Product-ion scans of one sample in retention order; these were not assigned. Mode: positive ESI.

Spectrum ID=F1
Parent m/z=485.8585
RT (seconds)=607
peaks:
139.145 0.30
141.166 0.27
144.076 0.26
188.103 0.26
205.102 0.28
210.109 0.23
276.155 0.23
351.201 0.56
351.231 0.27
351.698 0.28
389.719 0.20
419.325 0.24
443.351 0.20
449.022 0.21
465.973 0.24
469.395 0.24
477.343 1.00
477.842 0.69
478.350 0.24
479.350 0.22
480.840 0.27
483.565 0.28

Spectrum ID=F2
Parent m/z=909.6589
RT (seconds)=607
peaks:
158.964 0.08
226.950 0.20
294.939 0.04
295.131 0.03
362.925 0.06
388.871 0.03
430.920 0.04
494.563 0.04
508.549 0.03
523.586 0.04
566.889 0.04
634.873 0.06
635.889 0.03
643.486 0.04
748.456 0.04
770.837 0.04
823.816 0.04
876.574 0.05
889.312 0.04
889.574 0.04
906.655 0.04
909.647 1.00

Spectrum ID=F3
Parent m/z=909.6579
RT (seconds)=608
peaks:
226.949 0.04
227.955 0.01
277.181 0.01
362.927 0.01
433.006 0.01
497.935 0.01
498.896 0.01
557.656 0.01
566.890 0.01
612.080 0.01
620.356 0.01
634.877 0.01
657.495 0.01
663.864 0.01
702.862 0.02
723.564 0.01
745.795 0.01
836.454 0.01
838.833 0.01
905.693 0.01
907.755 0.01
909.646 1.00

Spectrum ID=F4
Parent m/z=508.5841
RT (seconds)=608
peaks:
184.889 0.05
188.102 0.08
226.954 0.11
254.144 0.07
254.281 0.06
262.907 0.05
266.276 0.06
306.889 0.06
307.896 0.05
326.339 0.07
351.194 0.07
373.214 0.07
414.776 0.05
466.321 0.06
476.328 0.06
477.124 0.06
484.280 0.06
484.801 0.08
499.344 0.06
506.526 0.05
506.568 0.10
508.581 1.00

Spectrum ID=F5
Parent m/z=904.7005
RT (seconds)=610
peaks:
90.978 0.25
119.088 0.22
133.085 0.34
158.960 0.19
175.091 0.19
200.953 0.19
226.952 1.00
227.950 0.19
259.166 0.25
284.949 0.18
323.112 0.26
341.343 0.22
364.895 0.18
498.917 0.19
554.297 0.18
634.878 0.30
667.507 0.18
701.191 0.19
702.873 0.22
770.851 0.31
891.475 0.19
904.695 0.97

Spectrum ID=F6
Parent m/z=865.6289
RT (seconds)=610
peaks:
154.059 0.05
174.941 0.04
226.951 0.07
242.775 0.03
252.875 0.04
275.957 0.04
320.863 0.06
320.936 0.04
362.924 0.10
388.861 0.03
422.882 0.04
430.923 0.03
467.548 0.03
472.108 0.04
485.416 0.04
491.186 0.04
542.264 0.03
660.795 0.05
753.300 0.04
792.248 0.05
863.027 0.04
865.620 1.00

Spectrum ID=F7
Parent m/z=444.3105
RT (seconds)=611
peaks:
107.968 0.03
128.951 0.02
134.090 0.03
184.889 0.03
200.065 0.03
216.896 0.03
226.954 0.02
238.908 0.03
242.925 0.03
306.886 0.05
307.177 0.03
361.764 0.02
374.241 0.03
376.246 0.03
379.911 0.03
433.043 0.03
441.347 0.03
442.346 0.03
444.305 1.00

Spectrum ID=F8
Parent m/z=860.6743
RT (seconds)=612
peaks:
117.090 0.17
131.071 0.15
133.082 0.14
158.960 0.15
177.106 0.15
179.119 0.16
220.759 0.14
226.951 0.30
228.960 0.17
242.915 0.17
310.297 0.19
402.805 0.14
430.910 0.23
521.316 0.16
563.476 0.14
583.123 0.14
609.154 0.14
719.832 0.14
722.778 0.14
728.531 0.17
840.765 0.16
860.667 1.00

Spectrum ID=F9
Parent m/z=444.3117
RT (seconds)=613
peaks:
107.967 0.01
135.053 0.01
156.102 0.01
158.963 0.02
206.890 0.01
210.172 0.01
212.174 0.01
226.950 0.02
235.976 0.01
242.918 0.02
260.880 0.01
284.815 0.01
367.817 0.01
370.130 0.01
389.216 0.01
390.215 0.01
398.852 0.01
400.802 0.01
425.366 0.01
433.309 0.01
441.810 0.01
444.307 1.00

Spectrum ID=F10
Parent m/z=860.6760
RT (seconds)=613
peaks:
89.057 0.52
133.087 0.47
158.964 0.40
216.917 0.45
226.949 1.00
300.831 0.53
326.365 0.45
352.897 0.47
380.979 0.58
384.753 0.56
388.844 0.62
430.228 0.49
468.559 0.57
478.726 0.49
720.747 0.53
730.596 0.56
781.707 0.45
782.653 0.47
795.551 0.45
856.805 0.49
857.455 0.32

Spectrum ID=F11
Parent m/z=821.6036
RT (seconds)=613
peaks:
158.960 0.05
172.119 0.04
226.949 0.09
294.938 0.05
375.009 0.04
401.955 0.05
430.908 0.05
462.868 0.04
494.553 0.04
498.898 0.03
521.135 0.06
522.604 0.04
551.783 0.04
604.781 0.04
608.801 0.06
649.386 0.05
705.842 0.06
756.756 0.05
770.857 0.03
818.512 0.03
821.600 1.00

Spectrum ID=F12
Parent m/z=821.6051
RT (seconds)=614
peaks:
118.976 0.01
158.964 0.01
177.110 0.01
226.954 0.02
259.074 0.01
269.198 0.01
281.169 0.01
294.930 0.01
464.897 0.01
508.559 0.01
539.169 0.01
591.421 0.01
616.774 0.01
676.681 0.01
683.138 0.01
754.296 0.01
758.565 0.01
759.487 0.01
816.664 0.01
817.648 0.01
819.794 0.01
821.598 1.00

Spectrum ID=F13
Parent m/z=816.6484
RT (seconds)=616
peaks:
133.091 0.34
218.912 0.29
226.950 1.00
277.158 0.31
306.898 0.29
322.864 0.33
341.133 0.27
352.841 0.29
429.240 0.54
466.536 0.27
475.356 0.27
495.302 0.29
530.289 0.27
563.353 0.33
598.897 0.29
608.992 0.34
634.871 0.33
673.401 0.29
769.837 0.29
812.083 0.28
812.447 0.27
814.661 0.30

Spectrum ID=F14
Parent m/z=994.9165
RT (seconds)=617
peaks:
226.949 0.06
418.261 0.04
430.910 0.05
522.596 1.00
523.596 0.42
524.596 0.10
525.606 0.03
535.089 0.03
653.388 0.03
677.415 0.03
734.813 0.03
754.720 0.03
994.910 0.07

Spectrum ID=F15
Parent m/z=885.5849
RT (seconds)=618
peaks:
226.951 0.04
301.139 0.06
413.264 0.34
414.271 0.13
494.564 0.61
495.299 1.00
495.566 0.18
496.302 0.29
496.570 0.05
497.306 0.10
821.590 0.05

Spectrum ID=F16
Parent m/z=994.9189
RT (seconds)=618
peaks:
226.951 0.14
305.143 0.05
362.923 0.05
430.909 0.05
456.837 0.07
466.544 0.06
472.894 0.06
494.929 0.06
508.494 0.05
521.443 0.05
521.511 0.05
522.596 1.00
523.597 0.47
524.599 0.18
529.422 0.05
542.833 0.05
575.855 0.05
651.863 0.05
669.182 0.05
692.824 0.05
758.283 0.06
884.244 0.08

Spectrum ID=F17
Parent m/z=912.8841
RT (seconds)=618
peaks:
226.950 0.05
236.980 0.03
259.169 0.04
413.269 0.04
522.595 1.00
523.601 0.28
524.603 0.11
777.579 0.05
778.566 0.03
909.635 0.09
910.646 0.09
910.795 0.03

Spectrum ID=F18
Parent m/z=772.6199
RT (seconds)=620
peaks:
158.963 0.43
177.110 0.20
188.911 0.19
226.951 1.00
265.968 0.20
332.822 0.18
341.343 0.19
362.932 0.20
403.361 0.23
407.254 0.30
413.262 0.23
491.142 0.19
498.898 0.20
500.899 0.18
566.899 0.23
634.869 0.35
721.779 0.22
756.625 0.22
769.573 0.18
769.739 0.18
770.860 0.21
772.613 0.37

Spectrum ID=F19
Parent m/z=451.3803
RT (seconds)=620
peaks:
228.133 0.04
265.180 0.03
312.770 0.05
339.841 0.04
381.294 0.03
382.313 0.05
401.305 0.03
404.293 0.04
413.268 0.13
413.367 0.03
414.263 0.05
415.194 0.04
430.926 0.05
448.374 0.04
451.377 1.00

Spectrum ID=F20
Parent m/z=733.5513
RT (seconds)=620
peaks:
226.953 0.02
227.950 0.01
247.923 0.01
252.880 0.01
254.884 0.01
305.182 0.01
306.899 0.01
321.882 0.01
364.853 0.01
391.284 0.02
392.286 0.01
393.284 0.01
404.221 0.01
414.771 0.01
430.912 0.02
498.741 0.01
515.011 0.01
523.642 0.01
646.864 0.01
731.329 0.01
731.433 0.01
733.543 1.00

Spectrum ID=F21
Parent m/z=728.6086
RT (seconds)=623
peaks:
184.890 0.09
226.949 0.23
230.158 0.09
263.135 0.17
279.170 0.09
320.863 0.12
388.864 0.13
391.285 1.00
392.286 0.28
393.301 0.17
396.816 0.09
403.257 0.10
423.345 0.10
426.258 0.12
453.170 0.12
523.209 0.09
575.264 0.09
592.815 0.14
685.282 0.15
685.439 0.31
686.441 0.13
711.565 0.13

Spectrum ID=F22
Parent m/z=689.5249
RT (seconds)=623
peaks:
164.924 0.02
175.104 0.01
200.962 0.01
219.053 0.01
226.952 0.03
284.808 0.01
289.940 0.01
350.244 0.01
352.799 0.01
383.209 0.02
392.277 0.01
402.055 0.01
431.368 0.01
554.367 0.01
556.370 0.01
648.428 0.01
650.777 0.01
685.447 0.01
686.440 0.03
687.322 0.02
687.449 0.02
689.518 1.00

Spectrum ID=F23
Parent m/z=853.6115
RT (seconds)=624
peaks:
158.964 0.33
203.151 0.34
226.952 1.00
259.121 0.23
264.260 0.25
289.069 0.32
289.124 0.26
352.800 0.31
378.826 0.38
430.908 0.40
446.925 0.32
447.721 0.25
456.851 0.24
466.535 0.41
499.830 0.24
522.572 0.23
631.801 0.24
651.839 0.25
660.838 0.27
666.935 0.23
802.646 0.24
849.642 0.24

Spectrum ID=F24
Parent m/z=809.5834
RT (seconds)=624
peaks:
146.122 0.09
158.967 0.09
226.956 0.20
254.986 0.09
346.877 0.13
352.897 0.10
378.908 0.11
430.910 0.19
456.829 0.10
489.357 0.08
522.131 0.08
529.886 0.10
530.386 0.12
534.795 0.10
572.403 0.10
607.849 0.08
640.473 0.09
662.410 0.09
725.896 0.11
736.850 0.08
784.012 0.10
809.573 1.00

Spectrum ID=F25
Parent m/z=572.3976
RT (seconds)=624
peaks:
117.856 0.06
133.108 0.08
147.041 0.06
158.967 0.08
174.127 0.06
202.125 0.07
220.127 0.06
221.242 0.08
226.952 0.09
230.118 0.06
248.132 0.23
317.178 0.18
348.144 0.10
383.415 0.07
400.253 0.08
401.238 0.07
434.254 0.07
456.838 0.07
460.268 0.10
570.367 0.08
570.877 0.06
572.391 1.00

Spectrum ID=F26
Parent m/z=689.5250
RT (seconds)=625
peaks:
316.846 0.01
346.792 0.02
425.288 0.01
466.554 0.01
478.330 0.01
482.758 0.02
484.172 0.01
520.631 0.01
523.594 0.01
529.282 0.01
589.123 0.01
602.781 0.01
624.752 0.02
631.201 0.01
650.087 0.01
654.418 0.01
686.328 0.02
686.434 0.02
686.559 0.01
686.663 0.01
686.804 0.02
689.518 1.00

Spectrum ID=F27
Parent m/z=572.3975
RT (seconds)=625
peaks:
108.084 0.05
147.111 0.04
175.117 0.06
184.903 0.05
186.131 0.05
202.122 0.07
220.139 0.04
235.133 0.04
248.141 0.06
288.126 0.04
289.122 0.09
348.137 0.09
375.198 0.05
400.248 0.12
460.262 0.10
461.264 0.06
512.362 0.08
513.371 0.07
568.410 0.05
568.866 0.08
570.368 0.05
572.393 1.00

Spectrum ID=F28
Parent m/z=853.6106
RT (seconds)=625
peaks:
158.964 0.24
216.914 0.08
226.950 0.28
238.903 0.10
271.150 0.08
286.904 0.08
293.134 0.11
362.955 0.08
387.334 0.10
408.417 0.09
430.906 0.10
466.537 0.11
574.858 0.08
580.844 0.09
585.376 0.09
646.865 0.09
676.298 0.09
687.227 0.08
714.807 0.13
848.640 0.17
850.804 0.08
853.600 1.00

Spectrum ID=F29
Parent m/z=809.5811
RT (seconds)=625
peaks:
155.965 0.05
158.968 0.14
226.950 0.05
244.929 0.05
247.919 0.05
293.970 0.05
352.890 0.05
363.945 0.05
400.803 0.05
430.908 0.04
485.048 0.06
498.878 0.05
550.746 0.06
554.419 0.06
558.776 0.05
641.479 0.05
670.812 0.05
687.728 0.07
718.830 0.05
735.775 0.05
807.595 0.04
809.573 1.00

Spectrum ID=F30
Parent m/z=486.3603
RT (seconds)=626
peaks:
172.117 0.02
174.107 0.02
177.111 0.01
182.046 0.02
201.078 0.01
210.115 0.02
216.923 0.03
226.951 0.04
289.188 0.01
294.947 0.01
362.929 0.01
374.232 0.03
437.246 0.02
441.105 0.01
441.138 0.01
447.288 0.02
453.293 0.02
472.230 0.02
482.801 0.01
483.528 0.01
483.796 0.02
486.358 1.00

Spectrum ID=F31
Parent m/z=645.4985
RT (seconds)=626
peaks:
174.933 0.04
216.900 0.03
217.111 0.03
226.953 0.10
308.855 0.03
310.277 0.03
329.248 0.04
362.929 0.03
365.207 0.04
399.290 0.03
430.918 0.04
442.862 0.04
466.534 0.03
486.369 0.03
494.581 0.03
642.425 0.08
643.432 0.04
645.490 1.00

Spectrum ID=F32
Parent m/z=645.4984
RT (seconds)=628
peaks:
122.096 0.03
128.952 0.03
150.125 0.03
158.970 0.03
180.066 0.03
226.951 0.05
359.294 0.03
391.301 0.04
430.906 0.02
439.863 0.03
475.266 0.03
509.344 0.03
536.578 0.02
537.524 0.03
642.458 0.02
643.424 0.03
643.817 0.02
645.491 1.00

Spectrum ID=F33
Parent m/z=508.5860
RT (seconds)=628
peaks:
114.135 0.06
158.962 0.05
226.948 0.08
242.277 0.06
243.847 0.06
271.111 0.08
307.806 0.06
318.787 0.05
331.773 0.08
340.678 0.05
373.211 0.10
443.017 0.05
443.888 0.05
446.357 0.05
446.749 0.05
491.531 0.05
492.551 0.08
505.319 0.06
505.668 0.07
506.371 0.05
506.571 0.06
508.580 1.00

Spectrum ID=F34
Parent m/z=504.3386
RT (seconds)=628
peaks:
153.058 0.45
185.131 0.37
205.119 0.51
216.920 0.41
218.921 0.40
221.135 0.49
221.162 0.56
240.261 0.39
242.285 0.47
338.833 0.46
352.793 0.46
388.872 0.44
419.370 0.47
430.778 0.46
437.150 0.38
438.300 0.44
445.328 0.39
483.931 0.51
501.229 0.44
501.515 1.00
502.337 0.89
504.334 0.95

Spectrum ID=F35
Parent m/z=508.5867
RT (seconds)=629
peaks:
111.042 0.02
158.964 0.06
202.100 0.02
216.928 0.02
226.951 0.05
302.209 0.02
306.891 0.05
308.895 0.02
337.927 0.03
358.271 0.02
375.235 0.03
407.311 0.02
439.155 0.03
441.308 0.03
499.669 0.03
505.281 0.02
505.332 0.03
505.545 0.02
505.843 0.03
506.334 0.04
506.553 0.03
508.580 1.00

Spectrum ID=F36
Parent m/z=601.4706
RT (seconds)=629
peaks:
128.956 0.08
158.967 0.11
174.025 0.07
226.951 0.13
263.126 0.19
268.854 0.07
326.889 0.07
348.276 0.07
362.928 0.09
396.209 0.09
430.906 0.06
431.334 0.07
433.250 0.06
439.862 0.06
558.565 0.06
566.896 0.04
572.511 0.06
573.498 0.09
598.389 0.07
598.886 0.07
599.398 0.09
601.463 1.00

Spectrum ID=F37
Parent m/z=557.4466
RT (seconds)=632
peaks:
216.921 0.28
221.084 0.19
223.146 0.19
226.954 0.39
237.933 0.22
288.924 0.19
353.094 0.19
353.807 0.23
362.923 0.25
397.898 0.23
420.877 0.26
421.805 0.20
430.934 0.21
487.320 0.20
489.383 0.19
526.830 0.27
554.375 0.86
554.581 0.37
554.866 0.55
555.312 0.23
555.373 1.00
555.851 0.37

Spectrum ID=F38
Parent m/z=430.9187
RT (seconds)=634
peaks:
109.105 0.05
135.052 0.04
149.114 0.05
158.964 0.25
179.881 0.05
226.951 1.00
227.956 0.04
244.984 0.05
253.893 0.04
276.929 0.04
294.940 0.07
316.827 0.05
336.878 0.04
347.199 0.05
362.922 0.07
391.267 0.04
392.315 0.05
427.214 0.04
427.275 0.04
428.173 0.05
428.227 0.04
429.316 0.11

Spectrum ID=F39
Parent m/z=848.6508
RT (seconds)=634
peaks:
226.057 0.27
226.951 1.00
306.194 0.31
317.245 0.31
422.795 0.32
430.907 0.40
441.784 0.28
442.851 0.28
454.894 0.30
475.359 0.33
484.231 0.29
562.752 0.28
578.828 0.31
583.237 0.39
595.203 0.32
604.769 0.27
646.750 0.34
677.517 0.31
726.677 0.37
745.359 0.28
777.586 0.48
801.521 0.28

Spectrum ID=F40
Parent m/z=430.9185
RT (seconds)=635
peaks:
109.105 0.03
111.120 0.04
158.964 0.17
159.968 0.04
226.952 1.00
227.954 0.11
228.958 0.05
252.873 0.04
282.267 0.04
289.909 0.04
294.944 0.08
306.898 0.03
312.298 0.03
318.228 0.03
320.864 0.09
362.926 0.06
374.368 0.03
384.249 0.05
428.223 0.04
428.307 0.05
429.312 0.05
429.354 0.03

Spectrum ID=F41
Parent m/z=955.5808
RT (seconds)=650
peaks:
158.961 0.04
226.951 0.08
242.928 0.04
354.915 0.04
362.924 0.07
434.254 0.04
466.534 0.05
501.776 0.04
508.297 0.06
508.576 0.04
566.901 0.04
578.772 0.04
667.773 0.05
681.404 0.05
683.141 0.04
782.090 0.04
831.723 0.04
842.833 0.05
867.071 0.06
953.389 0.06
953.694 0.08
955.569 1.00

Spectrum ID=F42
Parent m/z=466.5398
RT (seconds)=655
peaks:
110.036 0.03
147.914 0.02
206.129 0.03
213.012 0.02
214.250 0.04
226.950 0.06
238.905 0.02
242.273 0.02
252.882 0.02
254.289 0.02
270.321 0.02
288.082 0.02
330.248 0.02
362.937 0.02
363.344 0.02
397.116 0.02
423.156 0.02
424.463 0.02
460.682 0.02
463.412 0.02
464.507 0.02
466.533 1.00

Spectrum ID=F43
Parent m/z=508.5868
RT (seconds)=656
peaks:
97.087 0.24
155.101 0.24
226.949 0.52
288.916 0.24
306.895 1.00
366.918 0.25
370.331 0.25
382.467 0.24
397.810 0.29
439.147 0.27
441.302 0.27
442.297 0.41
442.865 0.34
504.350 0.29
504.801 0.25
505.302 0.26
505.354 0.35
505.562 0.24
506.306 0.36
506.355 0.25
506.513 0.49
506.563 0.34

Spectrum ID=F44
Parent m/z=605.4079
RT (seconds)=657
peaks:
191.142 0.03
200.953 0.03
226.953 0.03
257.273 0.03
297.015 0.03
312.932 0.03
336.933 0.03
360.940 0.02
381.151 0.03
400.900 0.03
404.937 0.03
430.914 0.03
444.887 0.03
472.806 0.03
493.279 0.05
498.906 0.03
505.878 0.02
536.256 0.02
570.362 0.03
601.450 0.02
603.404 0.09
605.402 1.00

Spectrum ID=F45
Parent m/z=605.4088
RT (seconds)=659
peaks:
105.078 0.02
123.085 0.02
154.881 0.02
177.127 0.02
179.101 0.02
208.069 0.02
225.076 0.05
226.086 0.02
226.952 0.03
308.149 0.03
321.132 0.02
322.136 0.02
381.154 0.02
420.875 0.02
422.829 0.02
472.909 0.02
493.273 0.03
546.371 0.02
566.898 0.02
603.109 0.02
603.404 0.07
605.405 1.00

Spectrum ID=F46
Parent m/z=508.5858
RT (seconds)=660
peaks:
188.105 0.02
205.159 0.02
226.954 0.04
259.118 0.02
284.302 0.02
284.332 0.02
298.924 0.02
300.996 0.02
306.890 0.03
371.155 0.02
374.873 0.02
415.405 0.02
439.174 0.02
441.305 0.02
443.783 0.02
451.783 0.02
471.420 0.02
475.309 0.03
505.422 0.03
506.387 0.02
506.557 0.02
508.581 1.00

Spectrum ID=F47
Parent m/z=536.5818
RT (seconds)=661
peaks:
243.284 0.04
264.272 0.04
284.291 0.11
285.300 0.05
336.924 0.04
353.372 0.05
354.372 0.04
361.799 0.05
370.003 0.04
381.808 0.05
447.783 0.04
492.541 0.06
494.557 0.04
497.337 0.03
533.339 0.03
534.344 0.04
534.565 0.07
536.574 1.00

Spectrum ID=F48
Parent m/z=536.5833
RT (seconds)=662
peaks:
152.957 0.02
186.101 0.03
214.214 0.02
258.298 0.02
276.264 0.02
282.281 0.02
284.296 0.04
285.294 0.03
295.097 0.02
300.990 0.02
438.516 0.03
453.780 0.03
459.978 0.02
489.804 0.03
494.537 0.05
504.310 0.02
533.531 0.04
533.832 0.05
534.325 0.04
534.369 0.04
534.561 0.03
536.577 1.00

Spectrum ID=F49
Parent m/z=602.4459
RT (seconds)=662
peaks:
158.962 0.34
161.059 0.28
179.073 0.29
189.053 0.24
190.056 0.16
207.065 0.22
208.067 0.17
225.077 1.00
226.078 0.17
226.947 0.34
227.956 0.20
321.130 0.19
322.144 0.15
362.929 0.24
433.254 0.77
491.325 0.14
493.282 0.29
545.377 0.44
546.384 0.13
599.399 0.17
599.890 0.13
600.427 0.47

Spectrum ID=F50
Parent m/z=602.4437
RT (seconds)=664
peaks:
158.962 0.28
161.060 0.28
179.068 0.53
184.884 0.15
189.051 0.29
207.066 0.57
208.077 0.16
225.076 0.80
226.953 0.72
314.162 0.14
363.899 0.16
378.183 0.21
433.251 0.39
444.324 0.18
490.313 0.19
493.279 0.44
494.254 0.15
496.875 0.15
498.907 0.20
545.385 0.71
600.422 0.48
602.440 1.00

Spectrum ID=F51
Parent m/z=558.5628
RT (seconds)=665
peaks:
215.024 0.06
216.931 0.06
218.921 0.05
224.883 0.05
226.949 0.15
268.848 0.05
271.898 0.06
279.189 0.05
287.899 0.05
359.214 0.06
388.823 0.05
402.912 0.05
422.882 0.06
446.840 0.05
506.970 0.07
516.520 0.07
517.513 0.06
555.829 0.07
556.363 0.05
556.481 0.06
556.796 0.05
558.558 1.00

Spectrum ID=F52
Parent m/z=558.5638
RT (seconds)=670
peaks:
179.071 0.07
202.896 0.09
216.923 0.10
217.929 0.07
226.952 0.09
270.325 0.08
352.899 0.05
407.741 0.07
420.889 0.07
421.888 0.07
483.663 0.08
488.754 0.08
528.356 0.07
555.846 0.08
556.338 0.07
556.544 0.06
558.560 1.00

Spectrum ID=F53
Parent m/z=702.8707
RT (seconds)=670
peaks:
158.963 0.14
188.077 0.08
226.952 1.00
228.138 0.11
256.133 0.15
274.145 0.08
295.944 0.08
302.145 0.10
320.148 0.16
321.157 0.10
338.931 0.08
345.281 0.08
362.931 0.19
363.929 0.18
416.200 0.10
430.914 0.67
498.898 0.17
530.330 0.08
566.890 0.08
588.364 0.11
640.462 0.13
700.475 0.69

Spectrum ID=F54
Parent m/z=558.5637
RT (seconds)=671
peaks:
184.892 0.06
187.072 0.06
213.164 0.05
226.949 0.08
291.025 0.06
294.939 0.08
347.946 0.05
352.799 0.05
352.897 0.08
362.920 0.05
364.933 0.05
405.021 0.05
420.879 0.04
432.994 0.05
517.321 0.05
517.466 0.05
521.776 0.06
526.346 0.05
555.834 0.06
556.545 0.06
556.839 0.05
558.559 1.00

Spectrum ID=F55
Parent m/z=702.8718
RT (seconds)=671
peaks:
158.963 0.25
200.144 0.11
226.951 0.74
228.138 0.14
275.157 0.10
278.159 0.11
294.938 0.10
320.150 0.35
322.164 0.10
362.926 0.23
416.207 0.10
430.915 0.45
431.908 0.11
498.898 0.26
528.325 0.14
529.344 0.18
530.333 0.18
588.347 0.19
620.912 0.10
640.455 0.12
699.737 0.10
700.472 1.00

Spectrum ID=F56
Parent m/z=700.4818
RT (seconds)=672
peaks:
158.967 0.14
226.951 0.92
256.129 0.11
267.120 0.07
274.147 0.08
294.940 0.14
302.191 0.06
320.149 0.13
362.926 0.27
430.911 1.00
431.910 0.06
432.918 0.07
498.896 0.12
499.906 0.06
499.948 0.06
528.327 0.08
566.887 0.26
588.362 0.12
634.879 0.11
640.453 0.16
642.468 0.09
698.563 0.14

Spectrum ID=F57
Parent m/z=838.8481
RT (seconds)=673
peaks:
158.963 0.21
226.952 1.00
248.131 0.08
294.935 0.09
297.326 0.10
301.164 0.08
305.160 0.08
362.925 0.08
403.783 0.09
428.774 0.08
430.910 0.16
442.302 0.08
445.368 0.09
498.889 0.15
515.898 0.09
536.963 0.09
566.885 0.19
634.867 0.19
641.153 0.09
702.864 0.24
766.525 0.10
770.845 0.09

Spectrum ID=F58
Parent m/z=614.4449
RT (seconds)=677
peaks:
160.967 0.02
165.117 0.02
226.952 0.08
227.969 0.02
242.926 0.03
252.878 0.02
320.860 0.03
350.984 0.02
362.927 0.05
372.190 0.02
390.194 0.05
391.199 0.02
430.920 0.03
502.318 0.13
503.328 0.03
522.848 0.02
534.960 0.02
537.587 0.02
577.355 0.02
583.383 0.02
612.418 0.04
614.441 1.00

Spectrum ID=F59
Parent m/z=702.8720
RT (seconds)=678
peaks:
158.966 0.21
160.976 0.06
174.034 0.06
226.952 0.47
294.941 0.12
362.925 0.32
364.940 0.09
416.222 0.08
430.915 1.00
431.915 0.10
432.908 0.08
432.923 0.07
432.935 0.12
495.791 0.07
498.900 0.27
565.313 0.07
566.898 0.28
634.878 0.11
669.979 0.06
699.627 0.09
700.472 0.29
702.871 0.07

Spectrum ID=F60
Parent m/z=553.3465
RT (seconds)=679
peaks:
95.084 0.04
160.117 0.04
193.082 0.05
223.064 0.05
254.300 0.04
268.300 0.04
352.910 0.05
439.435 0.04
441.212 0.11
443.018 0.04
486.128 0.04
497.279 1.00
498.283 0.39
499.286 0.06
499.400 0.04
515.282 0.04
533.546 0.04
550.383 0.04
550.627 0.07
551.349 0.07
551.631 0.07
553.339 0.04

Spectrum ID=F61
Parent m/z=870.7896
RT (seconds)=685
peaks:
158.963 0.22
204.988 0.09
226.950 1.00
228.960 0.13
233.069 0.11
268.956 0.12
271.062 0.10
320.863 0.10
329.236 0.09
362.926 0.13
422.154 0.09
430.912 0.18
431.922 0.19
498.905 0.18
566.895 0.18
634.877 0.12
702.859 0.10
784.023 0.10
789.572 0.09
815.562 0.12
867.565 0.09
868.571 0.14

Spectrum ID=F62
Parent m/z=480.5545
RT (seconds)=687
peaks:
158.964 0.04
175.952 0.03
226.950 0.05
242.931 0.03
243.945 0.03
261.254 0.02
262.862 0.02
277.162 0.02
277.911 0.02
301.930 0.03
305.691 0.03
308.925 0.02
313.113 0.03
413.280 0.02
444.456 0.03
446.279 0.03
477.323 0.02
477.487 0.02
478.379 0.02
478.409 0.03
478.500 0.03
480.550 1.00

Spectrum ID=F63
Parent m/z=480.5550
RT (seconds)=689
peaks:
122.063 0.02
222.163 0.04
224.239 0.02
226.261 0.03
243.936 0.03
254.281 0.03
256.301 0.03
275.131 0.03
323.334 0.03
336.262 0.02
366.360 0.03
366.981 0.03
376.313 0.02
381.302 0.03
387.887 0.03
420.900 0.02
436.788 0.02
437.362 0.03
441.296 0.04
447.422 0.03
477.482 0.03
480.550 1.00

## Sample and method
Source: Cyanobacteria
MS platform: maXis
Preparation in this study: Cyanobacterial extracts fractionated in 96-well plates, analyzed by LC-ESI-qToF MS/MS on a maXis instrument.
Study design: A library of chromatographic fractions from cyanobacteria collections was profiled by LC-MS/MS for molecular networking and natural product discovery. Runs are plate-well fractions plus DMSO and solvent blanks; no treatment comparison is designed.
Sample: method: LC-ESI-qToF MS/MS, maXis
Project: Cyanobacteria
